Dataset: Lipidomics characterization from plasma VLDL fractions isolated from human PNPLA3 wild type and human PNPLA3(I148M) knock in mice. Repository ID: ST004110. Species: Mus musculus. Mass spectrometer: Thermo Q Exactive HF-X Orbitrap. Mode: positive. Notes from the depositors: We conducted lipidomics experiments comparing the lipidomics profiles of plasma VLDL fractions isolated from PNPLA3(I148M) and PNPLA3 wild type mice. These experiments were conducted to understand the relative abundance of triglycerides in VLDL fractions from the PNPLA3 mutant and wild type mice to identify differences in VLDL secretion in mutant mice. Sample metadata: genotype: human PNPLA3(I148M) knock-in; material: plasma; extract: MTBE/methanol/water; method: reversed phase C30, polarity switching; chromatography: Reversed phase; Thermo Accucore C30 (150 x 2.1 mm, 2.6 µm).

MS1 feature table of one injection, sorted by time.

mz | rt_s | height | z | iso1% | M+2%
837.5921 | 1263 | 1.4e5 | - | - | -
243.1817 | 1263 | 1.3e5 | - | - | -
308.2433 | 1264 | 2.5e5 | - | - | -
425.2874 | 1264 | 2.2e5 | - | - | -
912.8023 | 1264 | 2.1e5 | - | - | -
996.8445 | 1265 | 3.0e5 | - | - | -
311.2561 | 1265 | 1.9e5 | - | - | -
457.2776 | 1265 | 1.7e5 | - | - | -
220.1059 | 1265 | 1.6e5 | - | - | -
210.1602 | 1265 | 1.5e5 | - | - | -
766.7191 | 1266 | 2.4e5 | - | - | -
266.1967 | 1266 | 1.9e5 | - | - | -
702.5369 | 1266 | 1.8e5 | - | - | -
647.6277 | 1267 | 3.1e5 | - | - | -
717.7242 | 1267 | 2.1e5 | - | - | -
425.3666 | 1267 | 2.1e5 | - | - | -
644.4952 | 1267 | 1.6e5 | - | - | -
210.0987 | 1268 | 1.9e5 | - | - | -
713.6554 | 1269 | 4.1e5 | - | - | -
968.8846 | 1269 | 3.8e5 | - | - | -
279.0935 | 1269 | 3.4e5 | - | - | -
453.3254 | 1269 | 2.5e5 | - | - | -
241.0958 | 1269 | 3.7e5 | - | - | -
870.8291 | 1269 | 3.7e5 | - | - | -
477.4780 | 1269 | 3.2e5 | - | - | -
279.1815 | 1269 | 2.8e5 | - | - | -
301.4879 | 1269 | 2.6e5 | - | - | -
207.1493 | 1269 | 1.9e5 | - | - | -
830.2506 | 1270 | 3.6e5 | - | - | -
259.1402 | 1270 | 3.6e5 | - | - | -
212.1944 | 1270 | 3.6e5 | - | - | -
829.3669 | 1270 | 3.2e5 | - | - | -
235.1553 | 1270 | 2.8e5 | - | - | -
351.3299 | 1270 | 2.5e5 | - | - | -
325.1985 | 1270 | 2.3e5 | - | - | -
265.2023 | 1270 | 2.2e5 | - | - | -
679.6354 | 1271 | 2.8e5 | - | - | -
584.4739 | 1271 | 2.8e5 | - | - | -
332.1491 | 1271 | 2.6e5 | - | - | -
725.6883 | 1271 | 2.4e5 | - | - | -
210.1796 | 1271 | 2.2e5 | - | - | -
848.8191 | 1272 | 3.2e5 | - | - | -
225.2025 | 1272 | 3.1e5 | - | - | -
225.4528 | 1272 | 3.1e5 | - | - | -
225.4466 | 1273 | 3.2e5 | - | - | -
589.6039 | 1274 | 2.2e5 | - | - | -
689.6933 | 1275 | 2.6e5 | - | - | -
270.1426 | 1275 | 2.3e5 | - | - | -
235.1300 | 1275 | 2.0e5 | - | - | -
240.1083 | 1275 | 1.8e5 | - | - | -
280.0969 | 1275 | 4.1e5 | - | - | -
915.8160 | 1275 | 3.4e5 | - | - | -
849.7271 | 1275 | 2.9e5 | - | - | -
289.1623 | 1275 | 2.8e5 | - | - | -
265.2024 | 1275 | 2.7e5 | - | - | -
301.1623 | 1275 | 2.1e5 | - | - | -
993.7849 | 1276 | 4.0e5 | - | - | -
213.0983 | 1276 | 3.1e5 | - | - | -
752.5218 | 1276 | 3.0e5 | - | - | -
266.1476 | 1276 | 2.4e5 | - | - | -
345.1886 | 1276 | 2.3e5 | - | - | -
637.6255 | 1276 | 2.2e5 | - | - | -
283.2129 | 1276 | 2.1e5 | - | - | -
323.1829 | 1276 | 1.9e5 | - | - | -
240.1530 | 1276 | 1.8e5 | - | - | -
359.1676 | 1277 | 3.9e5 | - | - | -
527.4355 | 1277 | 2.9e5 | - | - | -
212.1882 | 1277 | 2.9e5 | - | - | -
869.7005 | 1277 | 2.9e5 | - | - | -
658.5108 | 1277 | 2.7e5 | - | - | -
327.1779 | 1277 | 2.6e5 | - | - | -
661.6618 | 1277 | 2.6e5 | - | - | -
432.2385 | 1277 | 2.2e5 | - | - | -
723.5172 | 1277 | 2.1e5 | - | - | -
217.1202 | 1277 | 1.9e5 | - | - | -
339.0516 | 1278 | 3.6e5 | - | - | -
702.5373 | 1278 | 2.2e5 | - | - | -
618.6385 | 1278 | 2.0e5 | - | - | -
373.1834 | 1278 | 2.0e5 | - | - | -
619.5969 | 1278 | 1.9e5 | - | - | -
791.6903 | 1278 | 1.9e5 | - | - | -
740.5780 | 1278 | 1.6e5 | - | - | -
385.2928 | 1279 | 2.4e5 | - | - | -
242.1247 | 1279 | 1.7e5 | - | - | -
311.2558 | 1279 | 1.7e5 | - | - | -
432.2810 | 1280 | 1.7e5 | - | - | -
787.6834 | 1281 | 2.1e5 | - | - | -
571.4620 | 1281 | 1.8e5 | - | - | -
341.2663 | 1282 | 3.7e5 | - | - | -
243.1567 | 1282 | 2.2e5 | - | - | -
367.3364 | 1283 | 2.7e5 | - | - | -
728.6189 | 1283 | 2.4e5 | - | - | -
912.8017 | 1283 | 2.1e5 | - | - | -
437.1937 | 1283 | 2.1e5 | - | - | -
329.1936 | 1283 | 2.0e5 | - | - | -
685.4367 | 1283 | 4.1e5 | 1 | 43 | -
540.4480 | 1283 | 2.8e5 | - | - | -
235.1303 | 1283 | 1.9e5 | - | - | -
457.2773 | 1283 | 1.8e5 | - | - | -
341.1119 | 1283 | 1.5e5 | - | - | -
